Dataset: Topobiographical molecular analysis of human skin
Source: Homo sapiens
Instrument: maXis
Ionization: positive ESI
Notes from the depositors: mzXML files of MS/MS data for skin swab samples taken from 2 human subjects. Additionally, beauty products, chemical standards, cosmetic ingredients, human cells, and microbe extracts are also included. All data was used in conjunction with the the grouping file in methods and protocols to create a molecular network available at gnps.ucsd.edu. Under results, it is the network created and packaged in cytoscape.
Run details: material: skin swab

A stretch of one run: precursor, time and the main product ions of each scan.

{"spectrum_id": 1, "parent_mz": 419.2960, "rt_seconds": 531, "ms2": [[93.0349, 5], [105.0309, 6], [106.0768, 4], [110.0573, 5], [111.0440, 8], [121.0320, 6], [127.0662, 4], [127.1467, 44], [129.0527, 14], [129.9850, 6], [141.1118, 4], [149.0210, 100], [149.0592, 5], [150.0230, 11], [167.0305, 30], [171.1344, 3], [172.1395, 5], [177.0931, 4], [195.1217, 5], [201.1101, 13], [238.1613, 4], [239.1472, 6], [255.1938, 8], [257.1941, 3], [273.2026, 4], [275.1632, 15], [276.1616, 6], [293.1723, 16], [294.1806, 4], [337.1014, 9], [353.1191, 5], [365.1300, 5], [401.1286, 5], [401.2132, 11], [417.1855, 27], [417.3200, 4]]}

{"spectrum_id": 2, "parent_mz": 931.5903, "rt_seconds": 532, "ms2": [[175.0145, 7], [176.0188, 3], [177.0173, 2], [196.9983, 8], [197.9971, 2], [203.0602, 2], [261.2208, 1], [308.8845, 1], [315.1658, 2], [316.1639, 3], [317.1646, 1], [337.1529, 12], [338.1567, 3], [339.2113, 1], [366.1360, 1], [369.2560, 1], [415.3809, 1], [435.1040, 1], [455.3213, 6], [456.3278, 5], [457.3271, 2], [460.4065, 1], [472.3375, 2], [475.3762, 1], [477.3077, 100], [478.3109, 35], [478.5211, 1], [479.3135, 7], [479.5772, 1], [487.2093, 1], [495.3235, 3], [518.3290, 4], [576.4266, 1], [593.3997, 2], [709.0710, 1], [929.6395, 1]]}

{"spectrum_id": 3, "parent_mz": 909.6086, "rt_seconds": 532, "ms2": [[141.1630, 1], [174.8435, 2], [175.0135, 100], [175.1407, 2], [176.0173, 5], [177.0188, 1], [193.0243, 5], [196.0337, 1], [232.8768, 1], [233.1742, 1], [277.2099, 2], [299.9799, 1], [301.2140, 2], [315.1687, 46], [315.2381, 2], [316.1736, 9], [316.2588, 2], [317.1767, 2], [327.2496, 2], [334.1923, 2], [344.1468, 1], [453.5130, 1], [455.3253, 55], [455.7428, 1], [456.3278, 22], [457.2837, 1], [457.3286, 3], [461.2985, 2], [464.3524, 1], [492.1234, 1], [564.3499, 2], [609.1853, 2], [723.5442, 2], [870.6188, 1], [906.7451, 2], [907.6732, 2]]}

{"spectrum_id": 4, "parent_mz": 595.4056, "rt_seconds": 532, "ms2": [[83.0890, 4], [93.0732, 5], [98.0699, 8], [100.1083, 5], [112.0854, 14], [123.0443, 4], [123.9391, 6], [134.0994, 4], [140.9866, 5], [141.1112, 100], [142.1148, 11], [173.1598, 6], [175.0126, 7], [175.1249, 4], [177.1090, 4], [183.1004, 5], [190.9782, 4], [193.0278, 6], [199.2002, 4], [215.0898, 4], [223.1147, 4], [231.1929, 6], [248.9426, 4], [251.1181, 4], [291.2090, 5], [295.1853, 5], [338.1067, 5], [410.3755, 6], [437.2133, 4], [455.3275, 13], [476.1047, 4], [509.3850, 5], [525.3720, 4], [592.4584, 7], [593.3875, 4], [593.5014, 4]]}

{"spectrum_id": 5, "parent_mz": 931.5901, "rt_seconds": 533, "ms2": [[163.1095, 2], [175.0139, 11], [176.0151, 5], [193.0264, 1], [196.9963, 6], [200.1495, 2], [213.0131, 1], [219.1738, 2], [265.9561, 2], [305.0876, 2], [307.1818, 1], [315.1673, 3], [316.1700, 3], [317.1701, 1], [324.2105, 1], [337.1507, 15], [338.1575, 3], [339.1565, 1], [455.3290, 4], [456.3287, 6], [457.3308, 3], [458.3442, 1], [468.3025, 1], [476.5301, 1], [477.0858, 1], [477.3079, 100], [478.3121, 34], [478.4243, 2], [479.3143, 10], [495.3177, 4], [509.3538, 1], [672.6511, 2], [867.6417, 1], [910.6564, 2], [928.6653, 1], [929.1794, 2]]}

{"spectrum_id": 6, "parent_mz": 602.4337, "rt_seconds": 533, "ms2": [[101.0590, 12], [111.0429, 23], [129.0532, 31], [148.0730, 7], [173.1531, 12], [186.1379, 6], [187.1293, 6], [189.0325, 5], [201.1158, 5], [215.1263, 36], [216.1247, 10], [231.1927, 5], [233.1287, 8], [241.1802, 8], [259.1855, 9], [269.7174, 6], [293.8854, 5], [298.7383, 5], [313.2366, 7], [327.2508, 100], [328.2504, 22], [329.2575, 11], [343.1725, 28], [344.1797, 14], [345.2590, 13], [361.1836, 7], [366.2898, 6], [406.2418, 7], [455.2944, 11], [456.2977, 7], [473.3042, 21], [474.3067, 18], [585.4330, 47], [586.4373, 15], [587.4431, 6], [597.9672, 5]]}

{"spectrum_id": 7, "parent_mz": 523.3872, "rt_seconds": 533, "ms2": [[131.1143, 7], [132.1062, 10], [141.1662, 11], [145.1192, 17], [146.1279, 9], [153.0913, 9], [159.1122, 8], [177.0826, 8], [229.0878, 7], [230.9391, 8], [243.0974, 100], [244.0991, 14], [283.1745, 8], [369.2306, 7], [383.2529, 94], [384.2530, 27], [384.3529, 7], [385.2711, 6], [405.2086, 7], [441.2923, 6], [458.9062, 7], [478.3120, 7], [478.9332, 8], [479.3175, 19], [480.3144, 8], [507.4122, 7], [509.3958, 10], [521.2131, 54], [521.3680, 5]]}

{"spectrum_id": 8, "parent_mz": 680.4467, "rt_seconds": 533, "ms2": [[119.0850, 4], [147.1157, 6], [194.0623, 4], [216.1263, 5], [225.1478, 4], [231.1930, 7], [251.0458, 13], [283.2623, 4], [284.2663, 8], [307.1094, 9], [327.0753, 32], [328.0790, 9], [329.0865, 6], [330.2489, 4], [337.1008, 40], [338.1093, 9], [363.1740, 7], [365.1329, 90], [366.1350, 20], [367.1367, 7], [382.2222, 5], [383.1378, 45], [384.1443, 8], [385.1407, 5], [439.2001, 48], [440.2023, 17], [441.2065, 8], [495.2651, 37], [496.2703, 8], [551.3282, 7], [607.3841, 18], [608.4086, 6], [663.4508, 100], [664.4531, 52], [665.4539, 15], [677.4926, 5]]}

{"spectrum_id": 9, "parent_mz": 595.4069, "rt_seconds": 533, "ms2": [[112.0852, 18], [113.0982, 5], [114.0920, 5], [115.1115, 5], [117.0866, 6], [125.0972, 4], [126.0977, 4], [140.9867, 5], [141.1112, 100], [142.1154, 10], [143.1194, 4], [153.0913, 5], [159.1373, 4], [173.1471, 5], [175.0152, 7], [175.1276, 5], [188.1369, 4], [193.1246, 4], [205.0540, 5], [209.1511, 4], [231.1885, 4], [245.0651, 4], [248.9416, 4], [249.2094, 4], [273.9327, 4], [289.2346, 4], [295.1880, 14], [297.2042, 4], [327.7570, 4], [335.1190, 4], [345.3023, 4], [357.2746, 4], [397.9297, 4], [442.2985, 4], [460.9657, 4], [525.3852, 6]]}

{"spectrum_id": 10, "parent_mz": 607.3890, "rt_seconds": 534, "ms2": [[115.1101, 67], [117.0897, 29], [173.1509, 72], [175.1313, 18], [177.0869, 13], [214.1536, 100], [231.1925, 42], [233.1706, 51], [243.1732, 33], [244.1695, 12], [249.2072, 12], [255.1531, 12], [269.7173, 32], [272.1964, 19], [289.2334, 27], [291.2194, 14], [299.2433, 17], [301.2164, 23], [307.2456, 13], [327.2553, 14], [347.2790, 19], [349.2519, 12], [365.2958, 12], [405.3232, 14], [422.3404, 12], [429.2759, 11], [482.3684, 15], [597.9548, 22], [598.4548, 12], [605.3989, 36]]}

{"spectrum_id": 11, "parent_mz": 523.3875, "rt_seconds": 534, "ms2": [[98.9164, 4], [98.9807, 8], [124.9975, 4], [145.1198, 23], [146.1248, 4], [157.0974, 4], [161.0795, 6], [165.0858, 4], [169.0280, 4], [175.0157, 5], [177.1488, 4], [187.0253, 5], [192.9450, 5], [206.1658, 4], [213.1408, 5], [239.1485, 6], [239.2487, 5], [243.0493, 4], [243.0972, 55], [244.0983, 4], [270.2793, 5], [327.1976, 4], [337.2552, 6], [376.4581, 4], [383.2530, 100], [384.2540, 30], [385.2603, 3], [393.3090, 4], [428.7616, 4], [441.2998, 8], [467.3607, 4], [479.3126, 15], [483.3553, 4], [509.4034, 8], [510.3818, 5], [521.2106, 34]]}

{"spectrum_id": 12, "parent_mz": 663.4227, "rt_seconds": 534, "ms2": [[106.0728, 7], [141.1075, 7], [173.1488, 7], [220.9877, 10], [231.1991, 7], [232.1917, 8], [233.1712, 8], [247.1548, 6], [249.1059, 6], [249.2628, 6], [251.0418, 25], [251.1245, 6], [267.1539, 7], [267.8725, 7], [294.1241, 7], [307.1048, 8], [327.0743, 100], [328.0735, 12], [361.2427, 7], [383.1378, 78], [384.1397, 30], [411.3550, 7], [439.2075, 38], [440.2032, 7], [441.2048, 11], [447.2728, 7], [494.3447, 7], [495.2637, 13], [524.3870, 7], [551.3298, 11], [569.4409, 8], [607.1851, 7], [607.3872, 34], [608.3953, 16], [609.3936, 18], [616.4648, 8]]}

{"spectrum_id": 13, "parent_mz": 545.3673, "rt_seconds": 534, "ms2": [[109.1000, 47], [175.0104, 60], [185.1125, 100], [186.1232, 57], [196.9953, 50], [227.1360, 50], [265.0790, 85], [266.0875, 72], [306.1443, 55], [315.1674, 50], [322.8659, 57], [337.1019, 50], [338.0919, 55], [340.2082, 57], [357.3385, 60], [405.2247, 77], [423.2669, 50], [436.2786, 55], [443.2412, 53], [477.3082, 90], [478.3210, 80], [479.7951, 55], [527.4282, 55], [541.4148, 38], [543.3816, 42]]}

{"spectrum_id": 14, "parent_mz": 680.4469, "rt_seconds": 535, "ms2": [[133.0975, 2], [135.0381, 2], [147.1160, 6], [149.0986, 2], [163.0708, 2], [212.1810, 2], [251.0428, 2], [252.0485, 2], [307.1094, 6], [327.0760, 37], [328.0793, 9], [329.0731, 4], [337.1028, 14], [338.1035, 6], [363.1696, 3], [365.1338, 45], [366.1384, 9], [383.1382, 83], [384.1411, 16], [385.1450, 2], [439.2012, 55], [440.2078, 13], [441.2065, 5], [495.2657, 23], [496.2704, 13], [497.2736, 3], [551.3247, 3], [607.3879, 13], [608.3919, 8], [663.4520, 100], [664.1954, 2], [664.4556, 57], [664.5934, 3], [664.8206, 2], [665.4612, 16], [666.4680, 3]]}

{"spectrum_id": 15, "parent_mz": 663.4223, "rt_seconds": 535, "ms2": [[101.0574, 7], [121.0981, 8], [145.0978, 7], [169.0974, 6], [174.1371, 8], [182.8944, 8], [221.1375, 8], [227.2018, 7], [227.8946, 7], [233.1712, 7], [251.0436, 24], [252.0484, 12], [270.2204, 6], [283.2706, 8], [308.1079, 10], [327.0773, 100], [327.1813, 7], [328.0776, 12], [337.1018, 9], [363.1723, 10], [366.1299, 7], [383.1371, 81], [384.1425, 26], [385.1444, 11], [439.2000, 73], [440.2034, 26], [477.3115, 11], [495.2623, 42], [496.2704, 10], [551.3266, 25], [552.2228, 7], [552.3232, 7], [607.3860, 55], [608.3947, 30], [621.6091, 7], [661.5336, 10]]}

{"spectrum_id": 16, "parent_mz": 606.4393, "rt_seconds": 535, "ms2": [[115.1088, 21], [117.0854, 17], [173.1507, 54], [174.1537, 17], [225.0728, 23], [233.1755, 28], [277.1636, 17], [279.2229, 17], [289.2341, 18], [298.7428, 28], [326.2900, 18], [337.1492, 19], [347.2186, 19], [356.7786, 19], [365.8001, 17], [428.3046, 17], [478.3121, 34], [493.2730, 31], [524.4586, 16], [597.9581, 88], [598.4539, 81], [598.9572, 100], [599.4619, 21], [600.4308, 32], [602.4714, 16], [604.4552, 24]]}

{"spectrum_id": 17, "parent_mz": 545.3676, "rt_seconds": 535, "ms2": [[120.9691, 26], [185.1119, 100], [186.1216, 19], [247.0681, 30], [256.2257, 19], [265.0809, 37], [266.0790, 15], [275.1614, 19], [295.2468, 23], [295.2980, 23], [405.2340, 19], [457.2508, 19], [477.3143, 24], [478.3130, 33], [489.1201, 19], [526.3829, 19], [526.4559, 18], [543.3997, 21]]}

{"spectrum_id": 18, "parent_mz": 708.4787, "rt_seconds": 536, "ms2": [[155.1274, 4], [187.1374, 4], [227.1509, 4], [231.1929, 4], [251.0454, 9], [251.1402, 4], [269.7173, 5], [270.2596, 4], [307.1036, 9], [327.0736, 20], [363.1763, 4], [365.1331, 100], [366.1370, 28], [383.1381, 27], [384.1428, 13], [385.1427, 4], [386.1440, 7], [429.2556, 4], [439.2007, 48], [440.2056, 17], [441.2036, 10], [495.2636, 29], [496.2651, 11], [497.2840, 6], [531.1696, 4], [551.3290, 8], [607.3840, 7], [608.3888, 5], [621.4190, 6], [622.4443, 5], [663.4506, 75], [664.4515, 39], [665.4524, 10], [705.4614, 5], [705.5596, 5], [706.5126, 5]]}

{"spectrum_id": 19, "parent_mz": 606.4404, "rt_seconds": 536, "ms2": [[105.0270, 25], [117.0909, 26], [173.1511, 66], [179.0704, 30], [207.0633, 100], [214.1474, 26], [225.0724, 82], [226.0741, 35], [231.1946, 53], [267.1505, 43], [269.7224, 26], [299.2378, 49], [301.2140, 28], [377.1912, 28], [433.2561, 49], [482.3722, 33], [493.2788, 46], [494.2737, 37], [512.8820, 26], [524.4486, 26], [530.8718, 28], [545.3813, 85], [546.3822, 37], [547.3839, 26], [569.3411, 26], [597.9509, 98], [598.4612, 85], [600.4307, 69], [600.9296, 65], [603.4438, 33], [604.4641, 27]]}

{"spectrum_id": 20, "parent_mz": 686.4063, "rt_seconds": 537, "ms2": [[117.0973, 22], [123.0774, 22], [141.1165, 23], [145.0978, 23], [202.1207, 26], [205.0887, 61], [206.0944, 25], [217.1241, 23], [225.0821, 27], [236.0397, 23], [244.1353, 26], [251.0905, 28], [260.1390, 24], [262.1475, 25], [273.1862, 27], [290.7173, 26], [308.1445, 36], [309.1466, 24], [327.0626, 23], [367.1692, 24], [382.2203, 53], [383.3517, 23], [386.1440, 42], [441.2046, 47], [477.3159, 24], [487.3278, 24], [494.3415, 51], [495.3529, 31], [496.9294, 24], [497.2796, 24], [606.4500, 29], [644.4382, 25], [659.4540, 23], [665.4562, 100], [666.4530, 26], [681.3831, 29]]}

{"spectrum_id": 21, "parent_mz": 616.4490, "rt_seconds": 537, "ms2": [[101.0576, 17], [111.0417, 23], [129.0528, 45], [130.0588, 13], [173.1494, 8], [201.1116, 27], [205.1964, 7], [211.1716, 7], [219.9493, 7], [242.0690, 7], [249.1404, 7], [255.1942, 74], [256.1897, 14], [257.1942, 7], [291.2159, 8], [295.2222, 8], [302.7792, 7], [305.1328, 11], [311.1434, 16], [327.2504, 100], [328.2542, 16], [329.1570, 35], [330.1660, 7], [345.2604, 12], [365.1314, 13], [409.7557, 8], [425.3781, 9], [437.2811, 10], [455.2968, 40], [456.2957, 21], [473.3089, 68], [474.3099, 28], [594.2623, 7], [599.4480, 81], [600.4548, 49], [614.4794, 9]]}

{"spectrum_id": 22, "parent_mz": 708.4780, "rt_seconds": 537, "ms2": [[129.9964, 4], [204.1497, 4], [217.0772, 3], [227.1989, 3], [251.0429, 8], [256.2656, 5], [307.1064, 5], [323.2947, 4], [327.0747, 52], [328.0809, 7], [329.0841, 5], [365.1343, 100], [366.1361, 48], [367.1415, 14], [383.1374, 61], [384.1411, 18], [385.1425, 6], [439.2003, 81], [440.2039, 25], [441.2101, 3], [495.2655, 47], [496.2668, 21], [497.2717, 7], [510.3863, 4], [551.3327, 5], [607.3817, 8], [608.3904, 7], [620.8065, 3], [622.4299, 4], [663.4522, 92], [664.4566, 37], [664.5748, 4], [665.4554, 14], [705.4072, 4], [705.5453, 6], [706.5723, 4]]}

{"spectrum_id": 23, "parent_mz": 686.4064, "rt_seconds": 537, "ms2": [[106.0728, 36], [149.1297, 45], [157.1123, 39], [203.1283, 44], [214.1550, 42], [235.1579, 39], [247.0610, 41], [262.1986, 35], [264.1855, 42], [273.1982, 38], [299.7390, 38], [317.1753, 38], [328.0725, 71], [339.3213, 39], [366.1414, 35], [367.1921, 52], [369.2790, 38], [383.2078, 35], [384.1426, 82], [387.1527, 42], [437.2881, 61], [440.1964, 41], [441.2071, 65], [442.2047, 68], [472.8568, 42], [494.3430, 53], [497.2683, 71], [584.9595, 38], [608.9255, 36], [609.3886, 47], [610.4572, 39], [665.4554, 76], [666.4565, 100], [670.3121, 38], [679.4818, 38], [684.5007, 39]]}

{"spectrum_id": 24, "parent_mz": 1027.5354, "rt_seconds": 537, "ms2": [[105.0311, 1], [163.0714, 1], [164.0758, 1], [167.8974, 1], [249.0494, 1], [283.2539, 2], [315.1815, 1], [321.0999, 1], [324.9412, 1], [362.9262, 1], [363.1118, 1], [364.0065, 1], [364.7731, 1], [365.0541, 1], [365.1343, 100], [366.1369, 23], [367.1423, 9], [383.1339, 1], [384.1464, 1], [407.1841, 1], [496.2606, 2], [551.3337, 1], [575.7444, 1], [645.5038, 1], [664.4475, 4], [681.4714, 1], [682.4683, 2], [685.4366, 11], [685.5073, 1], [686.4343, 5], [687.4409, 1], [687.5626, 1], [709.3254, 1], [726.4888, 1], [775.6013, 1], [782.7159, 1]]}

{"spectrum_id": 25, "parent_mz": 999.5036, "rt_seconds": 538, "ms2": [[186.1081, 2], [221.2153, 2], [249.2188, 2], [255.1544, 2], [265.0722, 4], [267.0921, 2], [309.1082, 2], [323.2911, 2], [334.3006, 2], [335.1831, 2], [335.2517, 2], [336.9157, 2], [337.1021, 100], [337.1639, 2], [337.1931, 2], [338.1047, 20], [338.1906, 2], [339.1059, 3], [356.1181, 2], [372.1078, 2], [405.2342, 3], [423.2260, 2], [495.2684, 3], [497.2930, 2], [523.4086, 2], [545.3923, 9], [546.4014, 3], [551.3403, 2], [664.4470, 3], [666.4315, 2], [685.4341, 17], [686.4411, 8], [687.4507, 4], [689.4407, 2], [763.3855, 2], [909.6594, 2]]}

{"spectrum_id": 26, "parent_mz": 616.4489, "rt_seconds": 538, "ms2": [[101.0587, 19], [111.0417, 19], [127.1447, 8], [129.0520, 43], [130.0569, 9], [175.0250, 4], [175.0697, 4], [183.0999, 4], [201.1097, 23], [231.2007, 6], [255.1939, 63], [256.1960, 9], [257.2025, 8], [273.2068, 8], [311.1505, 6], [313.2256, 4], [327.2511, 90], [328.2536, 35], [329.1576, 30], [330.1621, 11], [339.2993, 4], [345.2628, 30], [346.2622, 4], [365.1274, 7], [379.2057, 4], [437.2883, 10], [455.2990, 27], [456.2995, 10], [473.3104, 51], [474.3117, 18], [475.3172, 6], [546.3937, 4], [599.4502, 100], [600.4533, 29], [601.4572, 7], [613.3392, 4]]}

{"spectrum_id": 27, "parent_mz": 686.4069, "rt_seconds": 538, "ms2": [[111.0419, 24], [125.0928, 23], [137.0835, 28], [157.1198, 26], [161.0921, 22], [177.0906, 27], [185.0897, 22], [189.0844, 33], [207.1347, 23], [214.1608, 23], [227.1599, 27], [233.1743, 24], [234.1529, 23], [235.1579, 46], [243.1175, 23], [256.1621, 29], [264.1726, 30], [273.2093, 27], [291.1108, 23], [308.1434, 35], [309.1432, 24], [328.0831, 40], [334.9953, 29], [337.3137, 24], [364.2190, 39], [385.1409, 73], [440.1992, 32], [476.3262, 23], [495.3442, 33], [497.3151, 30], [546.3751, 34], [610.4297, 41], [665.4630, 100], [666.4554, 41], [681.3937, 23], [683.4772, 24]]}

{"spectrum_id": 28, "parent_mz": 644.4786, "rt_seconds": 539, "ms2": [[173.1549, 56], [221.1532, 65], [231.1930, 59], [232.1281, 65], [233.1738, 62], [234.1681, 59], [249.1498, 59], [255.1576, 97], [255.1894, 59], [257.1814, 71], [259.1524, 82], [272.2047, 91], [276.8891, 71], [280.2039, 59], [283.2640, 68], [303.1461, 71], [309.2718, 68], [316.3190, 62], [329.1623, 62], [329.2561, 65], [347.2669, 71], [365.1302, 100], [365.3125, 59], [366.1186, 59], [399.1761, 71], [415.3446, 62], [452.6584, 79], [454.4282, 71], [474.3150, 65], [501.2468, 62], [551.4524, 74], [600.4481, 65], [626.4069, 65], [641.4708, 71], [642.4789, 74], [642.5976, 88]]}

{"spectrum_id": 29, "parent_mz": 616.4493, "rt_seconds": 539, "ms2": [[101.0587, 17], [111.0421, 21], [127.1456, 5], [129.0532, 35], [147.0638, 3], [158.1257, 3], [172.1072, 3], [191.1789, 3], [198.1886, 3], [201.1093, 34], [202.1133, 4], [215.1454, 3], [255.1926, 77], [256.1949, 7], [273.2059, 10], [301.1831, 3], [311.1486, 7], [327.2503, 95], [328.2529, 24], [329.1552, 22], [330.1612, 7], [345.2596, 26], [345.3320, 3], [346.2655, 7], [365.1301, 4], [437.2890, 9], [438.2898, 3], [455.2963, 33], [456.2989, 4], [473.3091, 60], [474.3112, 21], [475.3153, 6], [577.3510, 4], [599.4495, 100], [600.4520, 40], [601.4512, 9]]}

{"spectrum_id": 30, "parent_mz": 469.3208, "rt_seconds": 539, "ms2": [[157.0060, 3], [174.9067, 3], [175.0136, 100], [176.0166, 11], [177.0853, 3], [193.0236, 5], [195.1385, 5], [247.8993, 3], [315.1693, 24], [315.2874, 3], [316.1708, 8], [327.2462, 3], [329.1804, 4], [333.1929, 3], [343.2108, 4], [421.3422, 2], [422.3676, 3], [455.3265, 18], [456.3284, 4], [466.3771, 3], [466.5403, 3], [467.3694, 3]]}

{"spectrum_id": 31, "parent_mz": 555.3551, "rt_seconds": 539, "ms2": [[105.0319, 29], [106.0360, 6], [123.0421, 7], [129.0709, 7], [133.1044, 5], [141.1109, 5], [171.0577, 5], [175.0119, 5], [177.0896, 100], [178.0925, 31], [186.1353, 5], [199.1442, 5], [207.9654, 5], [229.9312, 6], [337.0959, 5], [371.1727, 5], [510.4268, 5], [523.4228, 3], [539.4424, 5], [544.3277, 5], [553.3469, 4], [553.4666, 4]]}

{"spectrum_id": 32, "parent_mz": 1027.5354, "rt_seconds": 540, "ms2": [[105.0352, 2], [106.0319, 2], [133.0884, 2], [155.1102, 2], [177.0853, 2], [186.1163, 2], [211.0878, 2], [243.0981, 3], [291.2398, 2], [298.7452, 2], [344.1588, 2], [359.2089, 2], [365.1341, 100], [366.1361, 27], [367.1360, 4], [383.1403, 2], [437.1886, 2], [439.2094, 2], [450.9329, 2], [478.3505, 2], [486.9200, 2], [495.2592, 3], [496.2627, 2], [498.2912, 2], [499.2725, 2], [573.4189, 2], [577.3657, 2], [664.4489, 7], [681.4768, 2], [685.4312, 12], [686.4370, 9], [687.4344, 3], [689.7854, 2], [713.3715, 2], [854.7245, 2], [870.6722, 2]]}

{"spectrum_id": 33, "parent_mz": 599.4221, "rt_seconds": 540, "ms2": [[105.0323, 26], [107.0847, 12], [111.0420, 21], [123.0432, 9], [129.0533, 16], [141.0859, 9], [141.1113, 30], [147.0663, 9], [162.1309, 9], [163.0740, 10], [177.0891, 100], [178.0912, 15], [185.1087, 9], [192.1395, 10], [201.1115, 13], [214.1492, 10], [255.1909, 25], [264.1252, 9], [265.1316, 10], [281.1383, 20], [282.1344, 14], [299.1480, 17], [313.2373, 16], [327.2517, 43], [329.1579, 9], [337.1093, 9], [337.1977, 11], [338.1948, 34], [345.2624, 13], [387.2545, 9], [411.2758, 23], [437.2833, 17], [455.2974, 18], [473.3114, 13], [517.3857, 9], [564.4703, 9]]}

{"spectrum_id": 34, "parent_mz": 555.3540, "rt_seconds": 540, "ms2": [[102.1295, 4], [105.0318, 21], [106.0359, 4], [123.0443, 7], [131.0821, 4], [133.0837, 4], [141.1114, 4], [146.9429, 4], [156.8806, 4], [167.0586, 4], [175.0224, 5], [177.0893, 100], [178.0933, 10], [179.0910, 3], [219.1767, 4], [238.9751, 4], [287.2666, 4], [337.1058, 4], [389.2915, 4], [400.3288, 4], [442.2998, 4], [456.3246, 4], [493.4520, 4], [507.4216, 4], [521.4350, 3], [538.3972, 4], [541.3675, 4], [552.5477, 2]]}

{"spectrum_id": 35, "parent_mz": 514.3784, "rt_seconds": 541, "ms2": [[99.0726, 7], [105.0317, 15], [116.0819, 10], [123.0421, 8], [129.0506, 8], [129.9918, 7], [173.0788, 9], [175.0134, 100], [176.0177, 15], [177.0884, 43], [178.0902, 15], [193.0222, 5], [211.1316, 6], [216.0356, 7], [219.1325, 7], [226.9472, 8], [243.9521, 8], [247.1235, 7], [277.9056, 7], [315.1718, 23], [316.1716, 12], [321.1854, 7], [329.1868, 35], [330.1898, 9], [331.1419, 9], [355.7392, 7], [374.2009, 8], [377.1934, 11], [469.3396, 29], [469.3959, 8], [469.4303, 9], [470.3438, 11], [471.3405, 10], [477.3054, 11], [495.3821, 6], [496.4022, 8]]}

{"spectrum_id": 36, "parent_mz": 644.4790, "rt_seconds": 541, "ms2": [[107.0867, 45], [117.0909, 55], [119.0872, 64], [121.0960, 45], [125.0972, 69], [173.0735, 45], [182.8918, 50], [185.1275, 50], [224.2030, 45], [231.1908, 52], [232.2007, 50], [255.1888, 48], [270.2237, 57], [283.2652, 60], [309.2783, 36], [311.1003, 64], [325.0953, 52], [327.2497, 100], [329.1598, 45], [337.1084, 36], [345.2505, 45], [365.1302, 40], [398.3899, 48], [438.2886, 31], [439.1486, 48], [453.3565, 48], [456.2948, 48], [467.3263, 48], [497.3107, 50], [559.3661, 48], [577.4153, 45], [599.4543, 50], [600.4573, 50], [601.4520, 50], [641.4730, 79], [642.4698, 60]]}

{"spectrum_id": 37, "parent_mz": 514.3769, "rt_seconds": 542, "ms2": [[105.0333, 6], [141.1661, 6], [155.1794, 6], [157.0001, 5], [175.0125, 100], [176.0174, 20], [177.0164, 5], [177.0889, 29], [178.1008, 9], [183.1069, 5], [193.0251, 5], [199.0544, 5], [243.9427, 6], [259.9101, 5], [315.1697, 37], [316.1694, 8], [329.1833, 22], [330.1973, 6], [360.8800, 5], [377.1938, 8], [377.2337, 5], [401.8737, 5], [449.1584, 5], [469.3410, 31], [470.3425, 11], [477.3033, 12]]}

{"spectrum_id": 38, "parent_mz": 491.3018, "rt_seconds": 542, "ms2": [[141.1140, 35], [157.0749, 35], [175.0086, 32], [211.2438, 35], [239.1441, 28], [289.1567, 28], [317.1965, 28], [328.1458, 37], [337.1484, 100], [338.1667, 26], [351.1759, 78], [352.1783, 28], [365.1376, 40], [391.3379, 28], [404.9644, 32], [419.2230, 38], [422.3184, 32], [449.3775, 24], [452.3241, 28]]}

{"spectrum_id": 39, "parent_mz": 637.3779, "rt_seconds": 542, "ms2": [[91.0531, 72], [110.0615, 53], [141.0994, 58], [149.0908, 53], [157.1197, 67], [160.1220, 53], [167.0355, 58], [173.0735, 53], [173.1469, 53], [214.1491, 72], [229.1359, 67], [231.1899, 58], [243.1639, 86], [245.1179, 58], [260.0909, 58], [261.7062, 72], [264.2630, 58], [271.8144, 78], [281.1798, 69], [289.2271, 56], [295.1546, 69], [307.2758, 56], [327.7534, 80], [330.2308, 67], [330.7404, 69], [331.2432, 78], [337.1003, 97], [348.2901, 64], [381.1866, 58], [400.2651, 64], [439.3569, 56], [588.4701, 61], [626.9691, 69], [633.4475, 69], [635.4452, 100], [635.5860, 56]]}

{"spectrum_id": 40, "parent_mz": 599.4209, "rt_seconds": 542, "ms2": [[105.0322, 19], [111.0424, 12], [119.0438, 6], [120.0459, 8], [123.0796, 6], [129.0522, 16], [149.0884, 6], [162.1232, 6], [165.1231, 6], [169.0483, 6], [170.1124, 7], [177.0892, 100], [178.0956, 11], [179.0990, 7], [201.1111, 20], [209.1195, 6], [225.0730, 13], [243.0850, 6], [255.1960, 42], [256.1981, 11], [264.1181, 13], [265.1266, 15], [299.1472, 7], [327.2540, 43], [328.2533, 27], [329.1599, 10], [338.1920, 11], [339.1996, 14], [342.2639, 7], [345.2570, 13], [365.1335, 11], [412.2748, 10], [473.3082, 7], [488.3290, 6], [523.3919, 8], [555.3813, 13]]}
